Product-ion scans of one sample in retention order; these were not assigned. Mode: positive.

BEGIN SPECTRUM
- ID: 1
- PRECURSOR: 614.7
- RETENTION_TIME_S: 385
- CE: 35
M/Z | abundance
:--- | :---
177.0 | 0.506
279.0 | 0.139
282.4 | 0.087
340.0 | 0.182
382.4 | 0.298
440.0 | 0.111
457.4 | 0.159
498.4 | 0.496
526.3 | 0.307
584.2 | 0.974
595.9 | 1.000
597.0 | 0.526
614.7 | 0.089
END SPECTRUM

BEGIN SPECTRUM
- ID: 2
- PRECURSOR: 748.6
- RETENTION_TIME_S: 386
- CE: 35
M/Z | abundance
:--- | :---
718.3 | 0.650
735.4 | 1.000
745.1 | 0.424
748.5 | 0.335
END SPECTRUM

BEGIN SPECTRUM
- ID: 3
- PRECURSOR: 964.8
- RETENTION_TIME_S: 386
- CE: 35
M/Z | abundance
:--- | :---
927.0 | 1.000
955.7 | 0.438
END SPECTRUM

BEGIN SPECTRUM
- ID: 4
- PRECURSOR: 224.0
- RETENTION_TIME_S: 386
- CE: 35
M/Z | abundance
:--- | :---
95.0 | 0.043
108.0 | 0.028
123.0 | 0.035
125.0 | 0.053
134.0 | 0.222
148.1 | 0.065
149.9 | 0.177
151.9 | 0.033
162.1 | 0.088
164.1 | 0.039
165.2 | 0.032
166.0 | 0.034
176.1 | 0.058
178.0 | 0.216
179.1 | 0.029
180.0 | 0.052
180.7 | 0.057
181.9 | 0.636
182.8 | 1.000
187.9 | 0.085
194.0 | 0.036
196.1 | 0.149
200.7 | 0.080
205.9 | 0.798
207.2 | 0.431
208.0 | 0.269
210.0 | 0.056
215.1 | 0.049
END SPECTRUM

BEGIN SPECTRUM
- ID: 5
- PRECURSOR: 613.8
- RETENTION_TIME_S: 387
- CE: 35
M/Z | abundance
:--- | :---
397.1 | 0.201
455.0 | 0.095
559.2 | 0.079
567.8 | 0.093
593.2 | 1.000
595.8 | 0.179
608.7 | 0.336
END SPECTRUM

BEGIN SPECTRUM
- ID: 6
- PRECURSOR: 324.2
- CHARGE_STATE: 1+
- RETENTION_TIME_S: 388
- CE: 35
M/Z | abundance
:--- | :---
212.1 | 0.024
213.2 | 0.027
268.1 | 0.331
269.1 | 1.000
306.8 | 0.026
END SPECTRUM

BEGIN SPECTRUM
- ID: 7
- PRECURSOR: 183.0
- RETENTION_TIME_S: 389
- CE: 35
M/Z | abundance
:--- | :---
104.8 | 0.021
141.8 | 1.000
165.0 | 0.026
END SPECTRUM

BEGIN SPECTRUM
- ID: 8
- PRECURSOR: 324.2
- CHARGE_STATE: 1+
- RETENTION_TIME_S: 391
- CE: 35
M/Z | abundance
:--- | :---
212.0 | 0.034
268.1 | 1.000
END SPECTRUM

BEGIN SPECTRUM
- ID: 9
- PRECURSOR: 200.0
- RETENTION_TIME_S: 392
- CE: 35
M/Z | abundance
:--- | :---
154.1 | 0.023
158.8 | 1.000
172.0 | 0.031
181.9 | 0.096
END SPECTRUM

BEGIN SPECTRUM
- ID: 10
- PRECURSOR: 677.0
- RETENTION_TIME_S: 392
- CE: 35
M/Z | abundance
:--- | :---
551.3 | 1.000
563.9 | 0.337
591.1 | 0.688
630.9 | 0.690
659.6 | 0.648
END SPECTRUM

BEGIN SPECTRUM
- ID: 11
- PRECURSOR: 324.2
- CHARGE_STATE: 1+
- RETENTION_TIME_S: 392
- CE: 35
M/Z | abundance
:--- | :---
212.1 | 0.021
268.1 | 0.390
269.2 | 1.000
307.1 | 0.026
END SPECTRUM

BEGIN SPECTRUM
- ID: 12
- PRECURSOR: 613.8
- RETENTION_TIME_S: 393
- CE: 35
M/Z | abundance
:--- | :---
356.2 | 0.179
495.6 | 0.061
543.4 | 0.095
567.2 | 0.152
567.9 | 0.409
570.5 | 0.161
594.0 | 0.103
595.3 | 0.447
596.6 | 0.087
598.5 | 0.094
605.1 | 1.000
END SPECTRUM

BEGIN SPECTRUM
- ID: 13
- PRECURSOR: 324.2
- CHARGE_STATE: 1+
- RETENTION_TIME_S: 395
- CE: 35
M/Z | abundance
:--- | :---
212.1 | 0.027
268.1 | 1.000
END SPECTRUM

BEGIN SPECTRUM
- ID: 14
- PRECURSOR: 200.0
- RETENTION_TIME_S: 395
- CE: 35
M/Z | abundance
:--- | :---
154.0 | 0.024
158.9 | 1.000
172.0 | 0.036
182.0 | 0.099
END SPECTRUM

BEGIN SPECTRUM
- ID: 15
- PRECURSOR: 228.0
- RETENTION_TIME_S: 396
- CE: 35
M/Z | abundance
:--- | :---
182.1 | 0.081
186.2 | 0.119
186.9 | 1.000
191.7 | 0.028
200.0 | 0.050
210.0 | 0.087
END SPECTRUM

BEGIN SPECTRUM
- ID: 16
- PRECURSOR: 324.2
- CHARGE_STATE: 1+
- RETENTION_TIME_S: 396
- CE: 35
M/Z | abundance
:--- | :---
213.2 | 0.041
268.1 | 0.322
269.2 | 1.000
307.0 | 0.046
END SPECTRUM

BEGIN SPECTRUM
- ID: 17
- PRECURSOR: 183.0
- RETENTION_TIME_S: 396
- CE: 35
M/Z | abundance
:--- | :---
141.8 | 1.000
164.9 | 0.027
END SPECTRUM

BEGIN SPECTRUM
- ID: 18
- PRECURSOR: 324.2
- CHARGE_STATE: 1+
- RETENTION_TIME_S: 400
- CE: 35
M/Z | abundance
:--- | :---
212.0 | 0.027
268.1 | 1.000
END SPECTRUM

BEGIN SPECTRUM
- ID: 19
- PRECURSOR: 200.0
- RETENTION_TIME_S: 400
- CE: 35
M/Z | abundance
:--- | :---
125.8 | 0.025
154.0 | 0.030
158.9 | 1.000
172.1 | 0.029
182.0 | 0.073
END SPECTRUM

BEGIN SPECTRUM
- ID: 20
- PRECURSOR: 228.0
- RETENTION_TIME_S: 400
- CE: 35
M/Z | abundance
:--- | :---
181.9 | 0.084
186.8 | 1.000
200.1 | 0.056
209.2 | 0.024
210.1 | 0.091
END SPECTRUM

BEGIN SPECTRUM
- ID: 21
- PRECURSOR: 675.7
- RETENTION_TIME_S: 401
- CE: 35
M/Z | abundance
:--- | :---
531.1 | 0.176
576.8 | 0.244
647.4 | 1.000
END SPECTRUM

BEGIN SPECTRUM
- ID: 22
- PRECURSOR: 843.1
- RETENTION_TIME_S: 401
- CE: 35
M/Z | abundance
:--- | :---
625.6 | 0.312
806.4 | 0.338
829.2 | 0.693
843.4 | 1.000
END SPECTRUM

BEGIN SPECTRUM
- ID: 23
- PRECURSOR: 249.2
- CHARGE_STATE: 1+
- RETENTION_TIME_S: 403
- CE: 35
M/Z | abundance
:--- | :---
100.9 | 0.044
114.8 | 0.351
116.9 | 0.106
172.9 | 1.000
174.9 | 0.068
192.9 | 0.039
203.1 | 0.021
206.8 | 0.030
207.9 | 0.041
221.1 | 0.046
222.1 | 0.035
231.0 | 0.153
232.0 | 0.028
END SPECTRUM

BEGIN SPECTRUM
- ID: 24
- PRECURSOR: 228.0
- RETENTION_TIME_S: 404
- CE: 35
M/Z | abundance
:--- | :---
182.1 | 0.109
186.2 | 0.103
186.8 | 1.000
192.3 | 0.023
200.0 | 0.060
209.4 | 0.023
210.1 | 0.076
END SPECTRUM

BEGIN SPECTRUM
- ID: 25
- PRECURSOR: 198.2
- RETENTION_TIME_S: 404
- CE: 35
M/Z | abundance
:--- | :---
66.8 | 0.142
68.9 | 0.440
71.8 | 0.152
78.9 | 0.261
80.9 | 0.541
83.0 | 0.932
85.9 | 0.339
92.9 | 0.369
95.0 | 0.295
96.4 | 0.161
97.0 | 1.000
99.9 | 0.371
107.0 | 0.346
108.9 | 0.129
111.0 | 0.365
114.0 | 0.217
121.0 | 0.641
123.9 | 0.125
125.0 | 0.186
128.0 | 0.286
139.0 | 0.158
142.0 | 0.158
152.0 | 0.506
156.1 | 0.219
156.9 | 0.218
163.2 | 0.191
170.1 | 0.446
180.0 | 0.550
END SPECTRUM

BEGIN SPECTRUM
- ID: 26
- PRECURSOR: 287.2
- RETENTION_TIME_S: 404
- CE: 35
M/Z | abundance
:--- | :---
86.8 | 0.047
90.8 | 0.050
111.0 | 0.069
121.1 | 0.078
124.8 | 0.086
131.8 | 0.052
149.0 | 0.052
173.5 | 0.059
195.1 | 0.091
199.1 | 0.305
203.0 | 0.048
217.0 | 0.129
222.9 | 0.181
224.8 | 0.263
227.3 | 0.055
231.0 | 0.089
234.5 | 0.049
240.9 | 0.208
242.1 | 0.146
244.1 | 0.062
245.0 | 0.046
245.9 | 0.153
246.9 | 0.092
258.1 | 0.053
259.1 | 0.115
264.0 | 0.046
269.0 | 1.000
270.3 | 0.106
END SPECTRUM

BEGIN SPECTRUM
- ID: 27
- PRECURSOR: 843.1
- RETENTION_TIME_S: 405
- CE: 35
M/Z | abundance
:--- | :---
790.2 | 1.000
797.2 | 0.261
806.3 | 0.491
819.9 | 0.390
842.9 | 0.522
END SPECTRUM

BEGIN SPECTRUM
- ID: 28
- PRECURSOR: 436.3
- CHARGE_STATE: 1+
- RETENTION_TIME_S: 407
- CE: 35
M/Z | abundance
:--- | :---
391.0 | 1.000
408.0 | 0.026
418.1 | 0.074
END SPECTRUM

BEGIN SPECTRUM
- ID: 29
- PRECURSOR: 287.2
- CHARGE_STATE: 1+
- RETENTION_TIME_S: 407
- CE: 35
M/Z | abundance
:--- | :---
111.0 | 0.067
149.1 | 0.144
150.9 | 0.052
175.0 | 0.054
180.9 | 0.138
185.4 | 0.062
189.1 | 0.173
191.1 | 0.062
193.0 | 0.104
199.0 | 0.400
201.1 | 0.110
216.9 | 0.054
218.0 | 0.069
218.7 | 0.055
223.0 | 0.364
224.4 | 0.050
225.0 | 0.179
227.1 | 0.175
231.1 | 0.127
241.1 | 0.193
242.1 | 0.445
245.8 | 0.418
247.0 | 0.080
259.1 | 0.145
269.2 | 1.000
270.1 | 0.054
277.7 | 0.076
278.9 | 0.051
END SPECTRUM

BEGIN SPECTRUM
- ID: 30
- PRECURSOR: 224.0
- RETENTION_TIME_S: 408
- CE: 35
M/Z | abundance
:--- | :---
94.9 | 0.040
104.2 | 0.026
114.9 | 0.040
122.9 | 0.063
130.0 | 0.036
133.9 | 0.241
137.1 | 0.050
148.1 | 0.025
150.0 | 0.084
154.0 | 0.061
162.0 | 0.092
164.0 | 0.084
165.1 | 0.024
174.1 | 0.024
176.0 | 0.052
178.0 | 0.180
180.1 | 0.039
181.2 | 0.054
181.9 | 0.492
182.9 | 1.000
188.0 | 0.070
196.0 | 0.185
200.9 | 0.027
203.3 | 0.024
206.0 | 0.838
206.9 | 0.201
208.0 | 0.425
209.9 | 0.070
END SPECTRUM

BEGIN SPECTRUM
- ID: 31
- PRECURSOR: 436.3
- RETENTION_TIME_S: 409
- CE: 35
M/Z | abundance
:--- | :---
149.0 | 0.086
260.9 | 0.028
390.9 | 1.000
END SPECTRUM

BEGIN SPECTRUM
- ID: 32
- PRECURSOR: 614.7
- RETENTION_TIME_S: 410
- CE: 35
M/Z | abundance
:--- | :---
268.3 | 0.280
308.7 | 0.161
323.0 | 0.512
328.0 | 0.277
408.0 | 0.292
498.2 | 0.580
524.7 | 0.641
569.0 | 0.289
572.5 | 0.296
578.7 | 0.185
596.7 | 0.133
602.6 | 1.000
END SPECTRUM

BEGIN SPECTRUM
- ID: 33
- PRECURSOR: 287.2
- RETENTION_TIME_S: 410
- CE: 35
M/Z | abundance
:--- | :---
88.7 | 0.046
100.9 | 0.086
121.1 | 0.030
124.2 | 0.034
127.1 | 0.040
149.0 | 0.039
163.1 | 0.133
172.3 | 0.028
173.2 | 0.030
176.9 | 0.040
186.8 | 0.068
199.0 | 0.169
200.1 | 0.095
217.2 | 0.060
222.9 | 0.143
225.0 | 0.164
226.2 | 0.033
229.3 | 0.047
231.3 | 0.035
239.2 | 0.035
241.3 | 0.110
242.0 | 0.077
243.1 | 0.065
244.2 | 0.031
245.6 | 0.322
256.9 | 0.062
259.0 | 0.063
269.1 | 1.000
END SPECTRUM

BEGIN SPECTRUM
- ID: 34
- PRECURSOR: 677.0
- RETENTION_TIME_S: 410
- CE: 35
M/Z | abundance
:--- | :---
399.0 | 0.503
542.2 | 0.220
601.6 | 0.674
616.1 | 0.592
635.5 | 1.000
649.5 | 0.783
659.1 | 0.887
667.8 | 0.805
END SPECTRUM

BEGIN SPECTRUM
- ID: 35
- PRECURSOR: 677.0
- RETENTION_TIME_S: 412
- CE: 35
M/Z | abundance
:--- | :---
482.9 | 0.210
543.7 | 1.000
618.5 | 0.420
630.5 | 0.785
635.1 | 0.226
657.0 | 0.306
659.4 | 0.578
END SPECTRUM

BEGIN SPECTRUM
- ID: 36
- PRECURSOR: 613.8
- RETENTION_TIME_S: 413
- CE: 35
M/Z | abundance
:--- | :---
358.3 | 0.233
455.1 | 0.543
483.0 | 0.235
541.5 | 0.167
552.7 | 0.582
571.0 | 0.187
577.2 | 1.000
584.8 | 0.468
596.8 | 0.316
END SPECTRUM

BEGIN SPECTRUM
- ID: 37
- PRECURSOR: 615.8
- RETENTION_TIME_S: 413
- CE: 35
M/Z | abundance
:--- | :---
283.2 | 0.857
308.5 | 0.269
309.2 | 0.480
347.3 | 0.461
429.4 | 0.272
459.0 | 0.556
567.0 | 1.000
571.4 | 0.729
574.8 | 0.800
602.2 | 0.426
615.9 | 0.422
END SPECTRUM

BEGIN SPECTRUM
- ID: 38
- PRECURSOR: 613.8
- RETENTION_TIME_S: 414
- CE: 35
M/Z | abundance
:--- | :---
268.0 | 0.739
320.9 | 1.000
358.2 | 0.422
552.8 | 0.373
567.0 | 0.741
572.8 | 0.281
END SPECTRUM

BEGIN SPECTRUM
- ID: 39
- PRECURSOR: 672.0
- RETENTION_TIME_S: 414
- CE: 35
M/Z | abundance
:--- | :---
308.1 | 0.128
329.1 | 0.339
413.8 | 0.488
611.7 | 0.171
630.6 | 0.097
635.5 | 0.672
653.7 | 0.406
656.5 | 1.000
663.9 | 0.367
END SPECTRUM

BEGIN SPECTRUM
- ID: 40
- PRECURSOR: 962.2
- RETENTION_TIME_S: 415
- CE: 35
M/Z | abundance
:--- | :---
916.5 | 0.256
950.6 | 1.000
END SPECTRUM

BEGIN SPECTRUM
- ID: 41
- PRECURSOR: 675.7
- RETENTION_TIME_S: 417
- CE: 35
M/Z | abundance
:--- | :---
387.3 | 0.182
395.0 | 0.083
616.8 | 0.228
640.0 | 0.281
645.2 | 0.449
649.4 | 0.148
657.2 | 1.000
661.2 | 0.178
END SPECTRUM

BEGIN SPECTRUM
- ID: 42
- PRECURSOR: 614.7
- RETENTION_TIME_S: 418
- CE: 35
M/Z | abundance
:--- | :---
330.1 | 0.402
337.1 | 0.378
555.0 | 0.434
556.8 | 0.889
561.7 | 0.823
578.4 | 1.000
594.3 | 0.679
612.8 | 0.813
END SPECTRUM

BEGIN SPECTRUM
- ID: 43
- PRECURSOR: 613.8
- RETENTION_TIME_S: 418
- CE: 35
M/Z | abundance
:--- | :---
225.2 | 0.217
358.2 | 0.308
493.3 | 0.406
550.0 | 0.337
590.0 | 0.651
595.5 | 1.000
596.6 | 0.565
599.5 | 0.714
END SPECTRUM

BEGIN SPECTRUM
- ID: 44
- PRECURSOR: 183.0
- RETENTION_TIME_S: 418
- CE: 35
M/Z | abundance
:--- | :---
141.8 | 1.000
165.1 | 0.020
END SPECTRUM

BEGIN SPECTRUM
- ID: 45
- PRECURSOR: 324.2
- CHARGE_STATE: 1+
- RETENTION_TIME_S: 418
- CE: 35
M/Z | abundance
:--- | :---
268.1 | 0.331
269.1 | 1.000
283.9 | 0.024
306.9 | 0.029
END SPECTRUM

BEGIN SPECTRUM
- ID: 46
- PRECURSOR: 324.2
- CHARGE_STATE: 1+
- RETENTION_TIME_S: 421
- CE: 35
M/Z | abundance
:--- | :---
212.0 | 0.033
268.1 | 1.000
END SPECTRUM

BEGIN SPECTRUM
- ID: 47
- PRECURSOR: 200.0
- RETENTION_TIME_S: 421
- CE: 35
M/Z | abundance
:--- | :---
83.9 | 0.022
126.0 | 0.021
158.8 | 1.000
172.0 | 0.046
182.0 | 0.106
END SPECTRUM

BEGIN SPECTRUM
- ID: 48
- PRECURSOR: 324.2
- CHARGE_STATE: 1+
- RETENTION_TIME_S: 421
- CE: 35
M/Z | abundance
:--- | :---
213.0 | 0.027
268.1 | 0.277
269.1 | 1.000
288.9 | 0.039
307.1 | 0.035
END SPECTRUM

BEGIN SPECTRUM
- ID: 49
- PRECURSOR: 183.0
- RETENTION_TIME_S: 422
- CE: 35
M/Z | abundance
:--- | :---
141.8 | 1.000
164.9 | 0.030
END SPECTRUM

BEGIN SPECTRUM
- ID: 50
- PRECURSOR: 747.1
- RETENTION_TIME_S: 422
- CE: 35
M/Z | abundance
:--- | :---
571.1 | 0.535
647.6 | 0.185
707.3 | 0.760
728.6 | 1.000
END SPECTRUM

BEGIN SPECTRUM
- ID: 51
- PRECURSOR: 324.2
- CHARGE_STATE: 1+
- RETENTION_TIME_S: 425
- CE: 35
M/Z | abundance
:--- | :---
212.1 | 0.036
268.1 | 1.000
END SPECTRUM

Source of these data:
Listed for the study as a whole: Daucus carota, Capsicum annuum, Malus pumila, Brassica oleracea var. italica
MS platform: LTQ-FT (Thermo Fisher Scientific)
Sample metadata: isolate: KDRI2022_SE62_KP012; tissue: peeled bulb; organism: Allium cepa
Title: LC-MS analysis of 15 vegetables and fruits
